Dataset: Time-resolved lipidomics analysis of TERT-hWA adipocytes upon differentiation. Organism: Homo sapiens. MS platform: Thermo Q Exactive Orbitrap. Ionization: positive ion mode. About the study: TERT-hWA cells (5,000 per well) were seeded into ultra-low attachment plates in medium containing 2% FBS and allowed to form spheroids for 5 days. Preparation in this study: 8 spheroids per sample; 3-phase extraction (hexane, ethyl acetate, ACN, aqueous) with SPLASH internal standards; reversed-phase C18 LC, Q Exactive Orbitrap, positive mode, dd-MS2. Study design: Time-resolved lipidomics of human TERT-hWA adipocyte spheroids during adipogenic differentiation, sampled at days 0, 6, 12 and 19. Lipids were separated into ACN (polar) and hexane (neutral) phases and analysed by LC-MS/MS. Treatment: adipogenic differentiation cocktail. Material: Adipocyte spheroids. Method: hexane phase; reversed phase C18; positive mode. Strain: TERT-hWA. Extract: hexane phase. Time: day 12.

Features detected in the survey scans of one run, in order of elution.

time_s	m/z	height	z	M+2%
1304	385.775	6.4e4	-	-
1304	293.210	6.4e4	-	-
1304	274.171	6.2e4	-	-
1304	541.451	5.9e4	-	-
1304	368.265	5.5e4	-	-
1307	839.747	1.4e5	1	-
1307	332.280	9.6e4	-	-
1307	460.306	7.4e4	-	-
1307	478.178	6.5e4	-	-
1310	894.848	3.2e5	1	-
1310	887.684	1.1e5	-	-
1310	422.327	8.5e4	-	-
1310	270.978	7.7e4	-	-
1310	911.747	7.2e4	-	-
1310	646.460	7.0e4	-	-
1310	414.183	6.5e4	-	-
1312	895.772	3.4e5	1	25
1312	867.741	8.7e4	-	-
1312	271.153	6.5e4	-	-
1312	615.488	5.3e4	-	-
1315	708.512	8.1e4	-	-
1315	963.821	7.5e4	-	-
1318	692.836	2.1e5	-	-
1318	450.358	7.2e4	-	-
1318	638.657	5.8e4	-	-
1318	325.221	5.4e4	-	-
1320	808.777	2.8e5	1	-
1320	843.742	2.3e5	1	-
1320	583.880	1.5e5	-	-
1320	813.732	1.3e5	-	-
1320	684.804	7.8e4	-	-
1320	359.205	5.5e4	-	-
1320	406.280	5.1e4	-	-
1323	869.757	3.9e5	1	-
1323	951.779	2.6e5	1	24
1323	760.823	1.4e5	-	-
1323	885.731	8.8e4	-	-
1323	470.246	6.2e4	-	-
1323	288.225	5.5e4	-	-
1326	437.346	1.5e5	-	-
1326	895.715	8.4e4	-	-
1326	378.901	7.6e4	-	-
1326	430.244	6.7e4	-	-
1326	295.212	5.9e4	-	-
1328	843.684	2.6e5	1	-
1328	569.434	2.6e5	1	-
1328	576.536	2.0e5	1	-
1328	255.059	2.0e5	-	-
1328	961.821	1.8e5	1	-
1328	374.063	8.0e4	-	-
1331	905.761	7.4e4	-	-
1331	479.393	7.0e4	-	-
1331	446.889	6.6e4	-	-
1334	933.864	3.0e5	-	-
1334	330.220	2.8e5	-	-
1334	988.928	1.0e5	1	-
1334	982.880	8.9e4	1	-
1334	694.833	6.8e4	-	-
1334	831.805	5.4e4	-	-
1337	624.848	2.6e5	-	-
1337	264.929	7.5e4	-	-
1339	634.877	2.8e5	-	-
1339	269.210	1.8e5	-	-
1339	505.864	1.5e5	-	-
1339	480.842	1.4e5	-	-
1339	369.321	1.2e5	-	-
1339	658.652	1.1e5	-	-
1339	641.839	8.9e4	-	-
1339	460.307	7.7e4	-	-
1339	298.246	6.6e4	-	-
1339	754.339	6.5e4	-	-
1339	252.181	6.2e4	-	-
1339	326.342	5.5e4	-	-
1342	283.263	3.8e5	-	-
1342	386.378	3.7e5	1	-
1342	388.343	2.8e5	1	-
1342	703.710	2.4e5	1	-
1342	696.608	2.3e5	1	-
1342	681.484	2.0e5	-	-
1342	257.227	1.6e5	-	-
1342	403.233	1.4e5	-	-
1342	679.628	1.1e5	-	-
1342	259.242	1.1e5	-	-
1342	287.274	1.1e5	-	-
1342	386.152	1.0e5	-	-
1342	668.636	9.9e4	-	-
1342	448.351	9.6e4	-	-
1342	293.210	8.1e4	-	-
1342	531.478	6.8e4	-	-
1342	488.395	6.0e4	-	-
1342	267.232	5.3e4	-	-
1345	412.854	2.1e5	-	-
1345	558.858	1.4e5	-	-
1345	548.829	1.4e5	-	-
1345	425.366	1.2e5	-	-
1345	477.333	1.2e5	-	-
1345	750.795	9.0e4	-	-
1345	860.808	8.2e4	-	-
1345	719.855	6.5e4	-	-
1345	357.147	6.0e4	-	-
1345	541.451	5.3e4	-	-
1345	439.872	5.2e4	-	-
1347	546.832	2.0e5	-	-
1347	614.820	1.4e5	-	-
1347	888.839	1.1e5	-	-
1347	651.868	8.6e4	-	-
1347	818.782	6.9e4	-	-
1347	442.303	5.9e4	-	-
1350	556.861	3.6e5	-	-
1350	944.864	1.5e5	1	-
1350	682.807	1.1e5	-	-
1350	838.840	8.0e4	-	-
1353	626.845	9.7e4	-	-
1353	709.826	7.5e4	-	-
1353	385.235	5.7e4	-	-
1353	317.305	5.5e4	-	-
1353	563.822	5.5e4	-	-
1353	368.426	5.0e4	-	-
1355	447.905	2.2e5	-	-
1355	962.911	1.6e5	1	-
1355	303.290	5.3e4	-	-
1358	383.331	7.8e4	-	-
1361	892.833	2.1e5	1	-
1361	464.374	2.0e5	-	-
1361	802.698	6.6e4	-	-
1363	862.824	1.4e5	1	-
1363	898.737	8.9e4	-	-
1363	867.779	8.7e4	-	-
1366	490.870	1.7e5	-	-
1366	923.806	8.2e4	1	-
1366	358.251	6.6e4	-	-
1366	414.184	6.4e4	-	-
1366	317.194	4.7e4	-	-
1369	372.067	8.7e4	-	-
1369	305.172	4.7e4	-	-
1371	321.206	4.9e4	-	-
1371	751.564	4.9e4	-	-
1374	325.221	5.6e4	-	-
1377	984.897	2.4e5	1	41
1377	979.811	1.3e5	1	-
1377	828.812	8.0e4	-	-
1380	836.808	1.9e5	1	-
1380	841.763	1.2e5	-	-
1380	573.851	1.1e5	-	-
1380	866.818	1.0e5	1	-
1380	989.852	9.5e4	-	-
1380	374.064	6.9e4	-	-
1380	359.205	5.2e4	-	-
1382	292.285	1.3e5	-	-
1385	391.108	6.0e4	-	-
1388	953.795	2.0e5	1	-
1388	335.175	6.6e4	-	-
1388	252.181	5.9e4	-	-
1391	355.282	5.7e4	-	-
1393	429.844	5.6e4	-	-
1396	515.893	1.5e5	-	-
1396	308.207	4.6e4	-	-
1399	499.906	5.4e4	-	-
1402	422.882	2.1e5	-	-
1402	916.871	9.6e4	-	-
1402	362.760	5.1e4	-	-
1404	420.969	6.1e4	-	-
1404	972.897	6.0e4	-	-
1404	488.957	5.5e4	-	-
1404	310.913	4.4e4	-	-
1407	330.264	4.5e4	-	-
1410	577.540	7.4e4	-	-
1410	316.212	4.8e4	-	-
1413	927.779	1.0e5	1	-
1413	946.881	9.0e4	1	-
1415	430.244	8.3e4	-	-
1418	355.289	4.7e4	-	-
1418	288.254	4.6e4	-	-
1418	890.856	4.4e4	-	-
1421	434.781	6.4e4	-	-
1421	752.792	5.9e4	-	-
1421	719.855	5.7e4	-	-
1421	413.324	4.7e4	-	-
1421	352.234	4.1e4	-	-
1424	394.302	5.4e4	-	-
1426	991.868	3.0e5	1	25
1426	1007.843	7.3e4	-	-
1429	616.816	9.2e4	-	-
1429	1012.928	5.4e4	-	-
1429	300.217	5.4e4	-	-
1429	276.218	4.4e4	-	-
1429	304.300	4.4e4	-	-
1429	306.944	3.9e4	-	-
1432	880.834	3.8e5	1	17
1432	885.790	1.7e5	1	-
1434	385.236	5.2e4	-	-
1434	429.320	5.1e4	-	-
1437	385.293	4.4e4	-	-
1440	981.825	1.2e5	1	-
1440	326.342	5.1e4	-	-
1440	278.270	4.9e4	-	-
1440	338.342	4.8e4	-	-
1443	352.983	5.2e4	-	-
1445	332.332	5.1e4	-	-
1448	773.276	5.2e4	-	-
